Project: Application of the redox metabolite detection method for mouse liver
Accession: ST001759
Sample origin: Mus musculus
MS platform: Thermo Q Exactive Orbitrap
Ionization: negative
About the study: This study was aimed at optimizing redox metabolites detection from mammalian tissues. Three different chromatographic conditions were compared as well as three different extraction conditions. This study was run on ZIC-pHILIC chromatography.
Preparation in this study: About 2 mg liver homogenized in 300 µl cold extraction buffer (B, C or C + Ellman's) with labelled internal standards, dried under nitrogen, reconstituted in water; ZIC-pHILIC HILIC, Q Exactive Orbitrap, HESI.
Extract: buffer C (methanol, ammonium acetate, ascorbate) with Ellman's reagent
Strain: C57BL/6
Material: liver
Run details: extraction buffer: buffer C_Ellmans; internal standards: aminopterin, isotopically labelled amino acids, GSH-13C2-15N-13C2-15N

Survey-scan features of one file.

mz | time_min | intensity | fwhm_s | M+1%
135.020 | 2.81 | 3.9e4 | 27 | -
94.993 | 2.81 | 3.9e4 | 19 | -
128.009 | 2.81 | 3.8e4 | 7 | -
196.011 | 2.81 | 3.8e4 | 28 | -
155.071 | 2.81 | 3.5e4 | 16 | -
122.036 | 2.83 | 1.2e5 | 30 | -
126.020 | 2.83 | 5.1e4 | 57 | -
149.097 | 2.83 | 4.1e4 | 18 | -
103.040 | 2.83 | 3.4e4 | 18 | -
152.046 | 2.83 | 3.2e4 | 15 | -
188.986 | 2.86 | 3.9e5 | 10 | -
181.991 | 2.86 | 8.1e4 | 69 | -
187.098 | 2.86 | 4.3e4 | 24 | -
185.118 | 2.86 | 4.0e4 | 13 | -
99.045 | 2.86 | 3.4e4 | 13 | -
221.182 | 2.86 | 3.3e4 | 6 | -
179.000 | 2.88 | 1.1e5 | 31 | -
83.014 | 2.88 | 5.8e4 | 13 | -
114.020 | 2.88 | 4.6e4 | 88 | -
169.098 | 2.88 | 4.4e4 | 13 | -
311.296 | 2.88 | 3.3e4 | 4 | -
428.112 | 2.91 | 4.2e5 | 22 | 21
162.993 | 2.91 | 3.5e4 | 15 | -
208.073 | 2.91 | 3.5e4 | 22 | -
298.047 | 2.91 | 3.3e4 | 6 | -
297.098 | 2.92 | 1.1e5 | 18 | 21
114.936 | 2.93 | 2.7e5 | 13 | -
165.992 | 2.93 | 6.1e4 | 58 | -
297.119 | 2.93 | 5.4e4 | 22 | -
125.024 | 2.93 | 3.9e4 | 16 | -
105.022 | 2.93 | 3.4e4 | 15 | -
156.067 | 2.96 | 1.4e5 | 19 | -
430.109 | 2.96 | 1.3e5 | 22 | -
417.119 | 2.96 | 7.2e4 | 19 | 20
148.989 | 2.96 | 4.4e4 | 6 | -
191.058 | 2.96 | 3.2e4 | 18 | -
91.040 | 2.96 | 3.1e4 | 22 | -
296.617 | 2.98 | 1.8e5 | 22 | -
178.984 | 2.98 | 9.8e4 | 16 | -
199.098 | 2.98 | 4.2e4 | 18 | -
